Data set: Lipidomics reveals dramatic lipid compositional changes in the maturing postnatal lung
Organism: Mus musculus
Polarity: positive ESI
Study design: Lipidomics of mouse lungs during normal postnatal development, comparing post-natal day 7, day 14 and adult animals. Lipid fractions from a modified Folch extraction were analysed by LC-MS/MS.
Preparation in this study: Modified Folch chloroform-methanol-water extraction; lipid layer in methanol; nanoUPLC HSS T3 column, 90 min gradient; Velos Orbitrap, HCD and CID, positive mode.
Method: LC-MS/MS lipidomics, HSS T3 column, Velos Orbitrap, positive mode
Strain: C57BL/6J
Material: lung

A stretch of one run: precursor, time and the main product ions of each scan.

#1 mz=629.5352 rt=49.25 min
++++ (above 70% of base peak):
342.3052
+++ (30-70%):
341.2969 343.3027
+ (below 10%):
203.1456 204.1178 269.2352 270.2290 271.2682 344.1831 347.3275

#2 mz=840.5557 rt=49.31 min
++++ (above 70% of base peak):
655.5879
++ (10-30%):
653.5836 654.6447
+ (below 10%):
184.0335 656.5443 742.6085

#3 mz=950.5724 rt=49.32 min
++++ (above 70% of base peak):
756.7007 932.5913
+++ (30-70%):
765.7498 892.5901 912.3557 933.9011
++ (10-30%):
617.5767 776.5217 782.6499 891.6591

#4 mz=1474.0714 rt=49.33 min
++++ (above 70% of base peak):
718.5411 756.5525
++ (10-30%):
732.6593 770.5919
+ (below 10%):
757.2865 780.7193 782.5510 901.7051 939.6808 1415.1523

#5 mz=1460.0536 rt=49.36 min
++++ (above 70% of base peak):
730.5485
+++ (30-70%):
756.5363
++ (10-30%):
704.5188 744.5485
+ (below 10%):
718.5631 731.5447 770.5547 781.6117 913.5656 1400.9761

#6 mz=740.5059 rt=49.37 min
++++ (above 70% of base peak):
184.0719
++ (10-30%):
146.9805 557.4502 599.4904
+ (below 10%):
311.2552 312.2592 535.4687 597.4781 681.4409 740.5031

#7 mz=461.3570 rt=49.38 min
++++ (above 70% of base peak):
289.1221 303.1901
+++ (30-70%):
141.0647 155.1745 307.2202 321.2199
++ (10-30%):
149.0426 445.0630
+ (below 10%):
357.0560 443.2988

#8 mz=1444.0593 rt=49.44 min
++++ (above 70% of base peak):
664.5478 780.5477
++ (10-30%):
678.5375 794.5497 963.6747
+ (below 10%):
688.5585 756.6447 781.6542 847.5320 1385.0458

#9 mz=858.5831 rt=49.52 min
++++ (above 70% of base peak):
183.9497
++ (10-30%):
184.9529 673.4731
+ (below 10%):
186.0367 207.9939 262.0079 571.4188 651.5503 760.7444 771.5278

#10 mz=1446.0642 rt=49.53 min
++++ (above 70% of base peak):
664.5492 665.5489 781.5971
+++ (30-70%):
666.5609 780.6057 782.5994
++ (10-30%):
795.6184 796.6587 964.6646 1387.1272

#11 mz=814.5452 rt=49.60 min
++++ (above 70% of base peak):
629.5385
++ (10-30%):
628.6498 673.5391
+ (below 10%):
184.0204 342.3229 627.5511 630.2250 716.5446 796.5762

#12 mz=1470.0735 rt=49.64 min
++++ (above 70% of base peak):
664.5481 806.5762
++ (10-30%):
678.6622 690.5759 820.6169 989.7244
+ (below 10%):
780.5833 782.7335 847.5691 1410.9902

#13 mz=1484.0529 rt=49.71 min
++++ (above 70% of base peak):
780.5551 806.5712
+++ (30-70%):
678.6321 704.5616
++ (10-30%):
703.6235 781.5823 794.6865 963.7064 964.6389
+ (below 10%):
718.4722

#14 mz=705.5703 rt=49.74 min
++++ (above 70% of base peak):
184.0017
++ (10-30%):
184.9821 687.5654
+ (below 10%):
185.9784 686.7560

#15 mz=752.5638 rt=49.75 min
++++ (above 70% of base peak):
184.0321
++ (10-30%):
185.0240 424.3583 693.4655
+ (below 10%):
186.0045 263.2399 365.2487 569.5834 597.6080 734.5638

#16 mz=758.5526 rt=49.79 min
++++ (above 70% of base peak):
184.0069
++ (10-30%):
185.0074 186.0290

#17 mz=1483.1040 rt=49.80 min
++++ (above 70% of base peak):
780.5433 963.5892
+++ (30-70%):
703.5846
+ (below 10%):
685.5906 717.6116 781.3512 794.5720 886.7938 904.6858 964.4673

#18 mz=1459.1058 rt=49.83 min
++++ (above 70% of base peak):
756.5651 939.6058
+++ (30-70%):
703.5553
+ (below 10%):
685.5726 717.6580 757.4584 770.5653 859.6215 886.4908 940.5420

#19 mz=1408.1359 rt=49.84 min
++++ (above 70% of base peak):
704.5950
+++ (30-70%):
703.6028 705.5565 887.6599 888.6565
++ (10-30%):
886.6191
+ (below 10%):
686.6204 717.5601 718.5824 719.5934

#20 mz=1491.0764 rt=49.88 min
++++ (above 70% of base peak):
703.7014 788.6423 971.5710
+++ (30-70%):
756.6903
++ (10-30%):
783.4835 785.4178 786.7753 968.7052 969.5554 970.6217

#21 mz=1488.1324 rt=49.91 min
++++ (above 70% of base peak):
784.5826 967.6165
+++ (30-70%):
704.5855 705.5803 782.6086 783.5782 785.5764 966.6527 968.6217
++ (10-30%):
706.6584

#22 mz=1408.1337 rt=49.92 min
++++ (above 70% of base peak):
184.0718
++ (10-30%):
124.9990 185.0752
+ (below 10%):
98.9835 104.1062 127.0027 186.0763 539.0052 1215.2053 1297.2681

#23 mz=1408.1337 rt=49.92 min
++++ (above 70% of base peak):
704.6307 705.6532 706.6128 889.6460
+++ (30-70%):
703.6291 707.5948 887.6693 888.6770 890.6349
+ (below 10%):
886.5334

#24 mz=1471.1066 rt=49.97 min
++++ (above 70% of base peak):
768.5895 769.5900 952.6194
+++ (30-70%):
703.5623 704.5887 951.6476
++ (10-30%):
690.5625 782.7006
+ (below 10%):
783.7555 953.3102

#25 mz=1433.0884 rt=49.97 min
++++ (above 70% of base peak):
730.5552 913.6204
+++ (30-70%):
703.6050
+ (below 10%):
685.5439 717.6240 731.3643 744.5776 886.6844 913.0071 914.4563

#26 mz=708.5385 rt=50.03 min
++++ (above 70% of base peak):
184.0720
++ (10-30%):
185.0755 186.0762
+ (below 10%):
124.9991

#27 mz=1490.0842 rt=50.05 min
++++ (above 70% of base peak):
707.5507 783.6039
+++ (30-70%):
706.5848 708.5835 782.5968 784.5992
++ (10-30%):
721.5780 797.7715 798.6676 1431.0140

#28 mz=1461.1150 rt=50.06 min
++++ (above 70% of base peak):
706.5275 756.5577
++ (10-30%):
720.5809 770.5244
+ (below 10%):
757.5068 758.6715 939.6793 941.6564 942.6487 1403.0945

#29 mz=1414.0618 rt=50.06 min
++++ (above 70% of base peak):
707.5852
+++ (30-70%):
706.6180 708.5190
++ (10-30%):
721.5626
+ (below 10%):
720.5359 722.5610 889.6118 890.5803 891.5587 1354.9648

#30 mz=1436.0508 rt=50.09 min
++++ (above 70% of base peak):
706.5526 730.5608
++ (10-30%):
720.6497 744.5827
+ (below 10%):
729.6141 731.5292 889.6698 913.5781 915.7740 1377.0364

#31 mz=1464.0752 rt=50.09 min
++++ (above 70% of base peak):
707.5530 757.5607
+++ (30-70%):
706.6356 708.5225 756.5668 758.5439
++ (10-30%):
721.5381 771.6059
+ (below 10%):
772.5366 1405.0934

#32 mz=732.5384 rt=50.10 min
++++ (above 70% of base peak):
184.0125
++ (10-30%):
185.0877 186.0554
+ (below 10%):
476.2894 549.4292 673.6273 676.5426 702.5543 714.5682 723.0929

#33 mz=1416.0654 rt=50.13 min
++++ (above 70% of base peak):
184.0719
++ (10-30%):
185.0754 186.0762
+ (below 10%):
98.9835 104.1064 124.9989 187.0797 198.0868 708.5411 709.5425

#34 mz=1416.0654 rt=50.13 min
++++ (above 70% of base peak):
707.6051 708.5673 709.5685
++ (10-30%):
706.5842 710.6529 722.6276 723.6509
+ (below 10%):
721.5804 892.6984 1357.0530

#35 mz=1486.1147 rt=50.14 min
++++ (above 70% of base peak):
706.5746 780.5125
+++ (30-70%):
782.6288 783.6140 965.6342 966.6687
++ (10-30%):
703.5458 704.6838 720.6151 794.5955

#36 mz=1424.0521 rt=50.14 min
++++ (above 70% of base peak):
706.5280 718.5742
++ (10-30%):
720.6085 732.5319 1070.6234
+ (below 10%):
707.4248 889.5774 901.6312 1071.4108 1365.1079

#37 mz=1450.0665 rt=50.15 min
++++ (above 70% of base peak):
706.5168 744.5153
++ (10-30%):
758.5435
+ (below 10%):
707.2477 720.4823 745.4322 889.6084 927.6097 1096.4526 1391.0217

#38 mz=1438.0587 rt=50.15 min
++++ (above 70% of base peak):
707.5798 731.5276 732.5405
+++ (30-70%):
706.5638 708.5414 730.4725
++ (10-30%):
721.6701 745.5835 1379.0409
+ (below 10%):
720.5989

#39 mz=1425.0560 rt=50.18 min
++++ (above 70% of base peak):
720.5120
+++ (30-70%):
706.5339
++ (10-30%):
707.5480 719.5372
+ (below 10%):
708.5920 718.5497 721.6741 734.5483 890.5734 1366.9320

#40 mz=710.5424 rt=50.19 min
++++ (above 70% of base peak):
184.0718
+++ (30-70%):
185.0754 186.0761
++ (10-30%):
187.0798
+ (below 10%):
104.1066 124.9989 126.0022 127.0030 188.0805

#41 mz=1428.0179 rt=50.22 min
++++ (above 70% of base peak):
722.6257
+++ (30-70%):
706.6469 707.6083 721.5863
++ (10-30%):
708.5725 720.5969
+ (below 10%):
719.4260 736.5803 791.8668 1369.2932

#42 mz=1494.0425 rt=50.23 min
++++ (above 70% of base peak):
788.6185
+++ (30-70%):
706.6124
++ (10-30%):
710.4219 738.6172 787.5636 802.6355 971.8306 1141.7638 1434.9521 1476.1289

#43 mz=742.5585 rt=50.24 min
++++ (above 70% of base peak):
184.0538
++ (10-30%):
185.0509 186.0418 683.5426
+ (below 10%):
573.6165 601.5486 699.5754 724.6023

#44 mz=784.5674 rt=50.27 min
++++ (above 70% of base peak):
184.0148
++ (10-30%):
185.0432 186.0383
+ (below 10%):
262.0247 504.5117 522.3965 599.5079 643.5298 644.6068 766.7083

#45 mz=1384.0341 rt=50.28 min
++++ (above 70% of base peak):
678.4783 706.5621
++ (10-30%):
692.7290 720.5846
+ (below 10%):
707.5920 749.8132 777.6423 861.4280 889.7483 1325.0239

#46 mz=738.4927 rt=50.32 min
++++ (above 70% of base peak):
184.0363 597.4847
++ (10-30%):
679.4106
+ (below 10%):
287.2017

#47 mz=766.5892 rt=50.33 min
++++ (above 70% of base peak):
597.4844 625.6051
+++ (30-70%):
183.9997 708.5242
++ (10-30%):
185.0107 707.5701 748.4723
+ (below 10%):
623.5513 624.4806 734.6704

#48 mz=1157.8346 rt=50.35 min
++++ (above 70% of base peak):
452.3265 706.5734
++ (10-30%):
720.5747
+ (below 10%):
466.3337 635.3327 707.5964 708.5598 872.7040 889.6836 1098.8661

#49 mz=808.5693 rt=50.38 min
++++ (above 70% of base peak):
184.0095
++ (10-30%):
185.0125 482.3250
+ (below 10%):
185.9999 623.6406 667.6051 707.6422 789.7288 790.5778

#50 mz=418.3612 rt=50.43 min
++++ (above 70% of base peak):
418.3649
+++ (30-70%):
400.3547
++ (10-30%):
365.3171 383.3276
+ (below 10%):
133.1003 151.1115 255.2079 271.2037 382.3453 401.3340

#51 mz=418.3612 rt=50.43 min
++++ (above 70% of base peak):
400.3513
+++ (30-70%):
383.2981
++ (10-30%):
365.3809 401.3044
+ (below 10%):
255.2789 271.1879 283.2838 355.3195 367.3501 382.4319

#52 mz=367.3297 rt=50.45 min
++++ (above 70% of base peak):
159.1044 241.2017 255.1836
+++ (30-70%):
147.1577 173.1549 201.2260 213.1361 271.2548 311.3259 349.3250

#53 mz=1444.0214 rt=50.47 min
++++ (above 70% of base peak):
706.6317 738.5862
+++ (30-70%):
720.7625 1091.0364
++ (10-30%):
736.6808 740.7454 754.7129 829.2212 889.7106 1425.9158

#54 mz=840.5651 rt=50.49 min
++++ (above 70% of base peak):
655.5730
++ (10-30%):
653.6086 654.6313
+ (below 10%):
183.9802 656.5044 742.7205 822.6335

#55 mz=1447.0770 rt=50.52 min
++++ (above 70% of base peak):
740.5447 741.5872
+++ (30-70%):
706.5435 707.6198
++ (10-30%):
754.6825 755.5601
+ (below 10%):
720.6202 721.6772 889.6954 1388.1996

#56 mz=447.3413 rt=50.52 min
++++ (above 70% of base peak):
289.0417
+++ (30-70%):
141.0725 307.1453
++ (10-30%):
99.1064
+ (below 10%):
149.0306 373.4176 411.4331 429.3076 431.1893

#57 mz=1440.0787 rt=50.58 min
++++ (above 70% of base peak):
706.5009 734.5514
++ (10-30%):
707.5755 708.6912 720.6704 732.5607 733.6169 748.6661
+ (below 10%):
917.6929 1086.9565

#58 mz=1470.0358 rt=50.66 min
++++ (above 70% of base peak):
764.6086
+++ (30-70%):
706.5486
++ (10-30%):
720.6405 778.7181 1410.9341
+ (below 10%):
707.6257 762.7919 888.7312 947.7467 1117.0081

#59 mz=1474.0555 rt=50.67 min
++++ (above 70% of base peak):
706.5103 768.5266
++ (10-30%):
720.5882 767.7209 782.6412 1120.5991
+ (below 10%):
707.6216 756.6202 1070.6578 1121.3208

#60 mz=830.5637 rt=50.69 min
++++ (above 70% of base peak):
183.9783
++ (10-30%):
307.9844 645.6138 812.5698
+ (below 10%):
550.4460 568.3289 647.5071 689.5287 770.5295 771.5374
